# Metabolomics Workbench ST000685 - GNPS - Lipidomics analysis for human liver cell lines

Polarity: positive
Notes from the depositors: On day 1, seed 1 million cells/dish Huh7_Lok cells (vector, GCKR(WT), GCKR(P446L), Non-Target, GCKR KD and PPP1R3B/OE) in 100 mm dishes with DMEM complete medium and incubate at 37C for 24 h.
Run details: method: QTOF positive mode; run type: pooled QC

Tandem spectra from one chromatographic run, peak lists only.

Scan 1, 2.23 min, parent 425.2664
425.2672 100
407.3206 8
203.1787 3
393.3013 2
57.0716 1
357.3127 1

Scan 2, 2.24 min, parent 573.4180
573.4171 100
453.1829 14
471.1928 6
261.0450 1
217.0507 1
513.2471 1
513.1237 1
295.1940 1
571.5840 1

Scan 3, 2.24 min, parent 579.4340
579.4354 100
301.2105 78
301.1398 43
438.3289 2

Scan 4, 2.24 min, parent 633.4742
573.4179 100
591.4284 15
573.3501 6
377.1977 5

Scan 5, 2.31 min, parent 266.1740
266.1718 100
150.0263 46
149.0222 36
249.1744 8
192.0741 4
224.1033 4
206.0850 4
236.1159 3
94.0366 3
121.0326 2
117.0706 2
173.0832 2
69.0717 2
122.0322 1

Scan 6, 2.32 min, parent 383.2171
301.1393 100
301.2130 68
365.3191 57
383.2164 56
323.1867 17
135.1196 15
137.1310 14
179.1423 13
322.9863 12
319.2685 12
231.1753 11
161.1302 10
351.2850 10
323.2653 10
104.9929 10
295.2299 9
95.0837 9
191.1763 7
185.1281 7
323.2361 7
167.1452 7
203.1801 7

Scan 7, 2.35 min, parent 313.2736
149.0227 100
91.0546 87
313.2707 18
205.0852 16
296.1891 8
281.2485 7
239.0698 5
57.0724 4
65.0412 4
253.2251 4
121.0280 3
109.0998 3
205.1081 3
295.2595 2

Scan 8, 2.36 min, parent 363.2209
322.2139 100
345.2127 33
321.2085 26
149.0239 15
340.2196 14
251.0453 8
340.2394 7
135.0796 6
303.2274 5
346.2913 5
99.1176 4
205.1566 4
57.0724 3

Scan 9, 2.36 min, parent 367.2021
367.2021 100
88.1135 25
349.3125 12
89.1153 9
307.2642 7
335.2621 6
307.2299 5
135.1140 3
219.2154 3
281.2479 2
133.1037 1
149.0227 1
81.0762 1
189.1627 1
67.0540 1
149.1292 1
62.9821 1

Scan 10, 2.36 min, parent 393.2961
393.2993 100
376.2586 46
327.2250 5
218.1296 3
149.0261 3
281.1713 3
302.1810 3
333.2112 3
293.1825 2
375.3223 2
358.2386 2
296.9170 1
275.1921 1
319.2514 1
311.2529 1
71.0512 1

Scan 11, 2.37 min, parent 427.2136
427.2127 100
324.3256 52
345.2086 9
367.2033 2
326.1995 1

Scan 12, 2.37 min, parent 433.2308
351.2257 100
433.2304 27
397.3078 5
345.2117 4
415.3302 3
330.3394 3

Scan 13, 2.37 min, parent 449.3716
449.3731 100
391.3649 10
346.3097 10
329.2315 9
389.2399 4
324.3290 4
367.1985 4
347.2476 3
126.0528 3
389.2167 1
375.2882 1
348.2322 1
346.3299 1
371.3003 1

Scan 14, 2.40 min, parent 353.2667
353.2689 100
335.2917 23
321.2746 16
312.2578 11
336.1821 9
335.2580 9
289.2927 9
109.1037 7
336.3028 5
71.0907 4
317.2866 3
151.1466 3
149.1319 3
68.0596 2
141.0870 1
135.1183 1

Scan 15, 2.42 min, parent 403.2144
403.2131 100
321.2102 88
339.2212 30
343.2008 25
362.2380 3

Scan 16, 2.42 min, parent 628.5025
628.4987 100
546.3516 31
611.4681 25
487.2783 10
465.2308 6
133.0847 5
346.2107 4
415.2499 4
177.1113 4
440.3256 4
89.0615 3
345.2050 3
329.3010 2
568.3278 2
626.4307 1
71.0864 1
265.1625 1
197.2226 1
309.1964 1
487.3074 1

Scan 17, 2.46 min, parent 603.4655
321.2106 100
603.4676 77
339.2207 31

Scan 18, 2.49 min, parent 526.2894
526.2872 100
465.2329 45
167.9781 4
184.0704 2
185.0758 2
483.2458 2
104.1091 1
327.1985 1
508.3681 1
199.1333 1

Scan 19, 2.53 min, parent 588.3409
588.3391 100
370.1707 11
441.3245 6
425.3262 5
525.1837 4
219.1742 3
553.3726 3
469.1286 3
313.2732 3
393.0906 2
152.0053 2
529.2639 2
185.0795 2
342.0995 2
581.2415 2
443.3269 1
337.0374 1
213.1131 1
413.0570 1
337.0205 1

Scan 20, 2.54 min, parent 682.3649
682.3645 100
637.3067 24
581.2426 12
525.1805 2
393.0930 1
337.0246 1

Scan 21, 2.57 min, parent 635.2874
494.3948 100
635.2874 86
581.2562 50
579.2352 21
266.2619 14
525.1876 14
184.0733 4

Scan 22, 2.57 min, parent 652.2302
635.2913 100
644.3244 91
184.0741 54
185.0723 51
635.3812 47
579.2287 45
511.3913 42
645.3374 36
643.3122 35
645.3131 24
637.3037 24
634.4744 24
581.2393 23
297.1254 16
596.2189 11
467.1043 10
322.2129 8

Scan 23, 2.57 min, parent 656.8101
637.3069 100
640.3155 91
581.2417 44
639.3134 34
584.2523 33
638.3096 23
583.2501 22
656.8107 15
654.3331 12
525.1801 10
582.2467 9
528.1903 6
527.1864 6
526.1846 4
393.0876 3
337.0233 3
469.1212 2
648.7993 2
648.2960 2

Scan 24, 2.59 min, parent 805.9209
805.9200 100
637.3077 88
797.4088 73
581.2439 41
797.9128 40
656.2816 23
665.2897 22
659.2871 11
656.7820 11
582.2465 11
638.2982 11
660.2974 8
638.3259 7
665.7909 5
525.1617 4
525.1934 3
769.3834 2

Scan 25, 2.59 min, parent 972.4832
637.3066 100
654.3335 31
638.3116 28
581.2440 19
972.4838 14
655.3372 7
582.2460 4
525.1799 3

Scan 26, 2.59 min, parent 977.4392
659.2870 100
977.4395 80
660.2910 22
659.7879 3

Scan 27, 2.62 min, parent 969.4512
969.4519 100
659.2880 46
643.3143 15
651.3010 11
660.2930 9
661.3257 6
651.8016 4
644.3185 2
662.3279 1

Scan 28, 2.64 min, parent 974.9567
637.3071 100
659.2891 75
974.9603 64
638.3106 19
654.3329 17
581.2440 14
660.2930 13
655.3367 3
966.4493 3
639.3130 3
966.9482 2
582.2476 2

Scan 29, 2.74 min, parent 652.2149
635.2949 100
184.0720 93
637.2980 59
644.3249 49
645.3307 48
513.3127 48
309.2757 45
617.3497 37
645.3156 34
592.1711 29
592.2089 29
652.2057 23
635.3827 23
592.2828 22
581.2508 22
643.3178 19
635.3596 15
325.1431 15
513.3333 14
221.1192 13
185.0836 12
133.0839 9

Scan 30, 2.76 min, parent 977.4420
659.2878 100
977.4368 69
660.2915 15
659.7867 3

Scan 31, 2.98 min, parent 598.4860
598.4907 100
581.4644 18
525.1841 4
133.0877 4
177.1129 4
581.2449 3
538.1883 3
563.4328 2
89.0586 2
556.3265 2
478.3426 2
581.4857 2
299.2903 2
475.4162 2
379.1715 1
371.2185 1
358.2979 1
309.2808 1
596.5620 1
466.2948 1
71.0851 1
242.2444 1

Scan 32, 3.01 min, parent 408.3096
250.1772 100
408.3088 66
221.1743 63
266.1724 32
362.3025 25
406.2921 19
81.0191 13
206.1501 9
178.1194 8
164.1046 7
192.1349 6
248.1611 6
220.1668 5
150.0880 5
94.0267 5
222.1818 5
249.1694 3
136.0723 3
236.1612 3
391.3406 2
195.1205 2
122.0573 2

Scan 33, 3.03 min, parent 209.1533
149.0223 100
209.1561 14
173.1351 12
192.1460 10
125.1062 9
81.0733 5
59.0391 5
125.0746 4
131.0845 4
149.0985 3
95.0849 3
72.0459 2
149.0459 2
65.0398 2

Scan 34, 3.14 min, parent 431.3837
431.3901 100
373.2416 61
312.2978 53
311.2982 18
330.2463 15
391.2582 8

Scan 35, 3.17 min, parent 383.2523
323.2261 100
341.2361 42
383.2557 40
301.1410 5
359.2479 4
365.3147 3
291.2679 3

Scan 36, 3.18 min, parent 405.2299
323.2263 100
405.2290 69
341.2363 40
345.2168 13
359.2449 5
364.2488 5
322.1985 3
388.1928 3
387.3424 2
382.2733 2

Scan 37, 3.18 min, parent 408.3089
408.3100 100
250.1775 93
221.1739 72
266.1731 44
278.2080 33
249.2058 31
362.3047 31
81.0188 17
307.2488 16
248.1583 13
294.2031 13
195.1221 13
178.1200 13
206.1480 11
149.0229 10
406.2930 10
391.3407 10
220.1643 9
325.2646 7
150.0893 7
164.1025 7
236.1643 7

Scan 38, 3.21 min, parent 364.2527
329.2956 100
323.2249 83
347.3067 66
341.2355 31
255.2587 17
328.2916 8
253.2522 6
327.2881 5
364.2498 5
254.2544 5
359.2473 5
346.3026 4
71.0866 4
273.2706 4
151.0963 3
95.0862 2
237.2472 2

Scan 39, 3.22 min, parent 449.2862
367.2815 100
449.2846 34
389.2616 24
104.9915 10
315.2261 6
407.2690 4
59.0630 4
307.2472 4
389.2894 4
325.2520 3

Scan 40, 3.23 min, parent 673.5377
329.2421 100
673.5361 59
367.2807 19
613.5035 9
389.2605 5
631.5131 4
315.2191 3

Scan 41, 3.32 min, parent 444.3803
444.3816 100
59.0624 99
324.2299 4
384.2560 3
427.3831 3
427.2754 2
427.3469 2

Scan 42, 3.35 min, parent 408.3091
250.1771 100
221.1743 81
408.3086 46
362.3030 33
266.1718 28
81.0189 15
206.1504 11
220.1662 9
178.1192 9
164.1032 7
192.1350 7
150.0879 6
94.0262 6
236.1616 6
248.1614 6
294.1678 5
222.1819 5
249.1696 5
136.0726 4
149.0222 3

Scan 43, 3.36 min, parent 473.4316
88.1125 100
473.4286 76
413.2641 15
432.2452 6
353.2314 5
371.2486 5
455.3657 5
415.2740 3
301.1456 3
413.2877 3
313.2704 2
456.3695 2
413.3691 2

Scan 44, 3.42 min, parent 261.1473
98.9753 100
160.0370 34
99.9784 31
158.9991 25
160.0012 23
159.0321 18
140.0022 17
200.0595 15
102.9651 11
220.1037 11
117.9900 8
178.0460 5
177.0418 5

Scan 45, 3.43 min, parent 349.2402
349.2417 100
286.8952 10
314.9237 4
98.9781 2
67.0597 2
226.8719 2
314.2821 1
195.0686 1

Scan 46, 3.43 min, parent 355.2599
355.2586 100
324.3256 7
250.9607 5
57.0760 2
83.0878 2
141.1274 2
285.0099 2
253.1341 2

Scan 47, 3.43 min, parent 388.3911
388.3932 100
371.1012 32
355.0719 23
296.3326 11
129.0539 11
371.3149 10
266.9980 9
91.0564 5
285.0111 5
241.1810 4
73.0480 4
259.1874 3
250.9674 3
372.0912 2
269.2166 2
269.2490 2
101.0591 2
265.0208 2
147.0643 2
371.2281 2
133.0829 2
281.0537 2

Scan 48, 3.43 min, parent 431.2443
431.2405 100
413.3470 8
349.2394 7
312.2906 7
311.2969 5
145.0971 3
414.3332 2

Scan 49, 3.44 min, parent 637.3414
637.3414 100
581.2444 13
581.2784 11
353.1882 8
525.1813 3
525.2125 3
165.0302 2
393.0869 2
297.1258 1
337.0232 1
635.2775 1
241.0623 1
469.1191 1

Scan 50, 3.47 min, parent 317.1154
256.9639 100
317.1142 67
274.9788 32
154.9313 14
299.2704 11
98.9789 4
147.1188 4

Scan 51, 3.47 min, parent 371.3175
355.0702 100
266.9985 43
241.1821 37
129.0537 29
285.0106 27
73.0482 14
147.0652 13
268.9799 12
371.3157 12
281.0488 10
250.9666 9
111.0476 9
101.0599 8
267.9973 6
59.0625 5
311.2256 5
268.2631 5
71.0859 5
259.1892 4
55.0558 4
299.0609 4
265.0193 4

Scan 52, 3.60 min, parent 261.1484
98.9754 100
141.0048 43
159.9997 36
99.9784 22
140.0004 20
200.0582 14
160.0328 14
158.9960 13
159.0319 12
141.0375 10
200.0220 9
177.0411 7
200.9745 5
177.0828 5
160.0455 5
158.0095 5
201.0255 3
123.0810 3

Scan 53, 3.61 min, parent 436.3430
343.0027 100
436.3456 57
391.2839 42
149.0219 40
376.2610 23
419.3713 21
252.0441 8
279.1591 8
167.0327 7
361.0190 4
261.1565 3
71.0872 3
418.3746 3
307.1087 3
418.2736 2

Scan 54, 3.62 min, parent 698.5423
698.5426 100
311.2941 46
681.5190 19
638.3120 18
681.5465 10
133.0854 4
582.2480 3
656.3334 3
541.3938 2
89.0598 2
308.2958 1
638.2700 1
141.1632 1
509.3853 1

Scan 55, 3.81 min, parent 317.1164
256.9641 100
317.1141 86
274.9774 27
234.9136 15
216.9484 10
98.9743 7
154.9285 6
128.9525 6
172.9375 2

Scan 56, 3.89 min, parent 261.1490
98.9754 100
158.9955 33
140.0021 27
141.0051 26
99.9786 22
159.0322 17
201.0612 13
159.9950 13
56.9706 10
243.2178 9
219.0532 9
178.0465 9
160.0328 4
140.0139 4
71.9546 3
54.9907 2

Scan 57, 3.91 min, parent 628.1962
371.0999 100
355.0690 86
628.1934 48
223.0627 24
445.1180 23
266.9976 19
281.0508 18
341.0180 18
429.0877 16
297.0812 11
611.1706 7
593.1602 6
207.0305 6
285.0098 5
299.0620 4
241.0722 3
225.0397 3
353.9315 3
73.0481 3
359.0276 2
389.1098 2
324.9836 2

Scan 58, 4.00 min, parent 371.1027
355.0688 100
266.9977 55
371.1027 53
129.0534 41
285.0074 18
73.0471 14
281.0508 14
259.1897 12
147.0639 11
111.0434 11
250.9670 10
241.1797 9
101.0587 7
339.0388 6
268.9754 4
311.2930 4
326.3288 4
310.8838 3
356.2226 3
265.0214 3
71.0867 3
354.3372 3

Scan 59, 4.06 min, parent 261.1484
98.9764 100
159.0349 34
99.9782 32
149.0207 22
160.0363 21
141.0064 18
220.0888 16
140.0026 14
177.0416 11
160.0010 10
158.9923 10
173.0541 7
107.0730 6
201.0727 4

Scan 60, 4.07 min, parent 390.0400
149.0228 100
357.0738 20
167.0331 14
268.9977 11
203.1640 6
279.1596 6
373.1016 6
311.3122 4
121.0287 4
311.2929 3
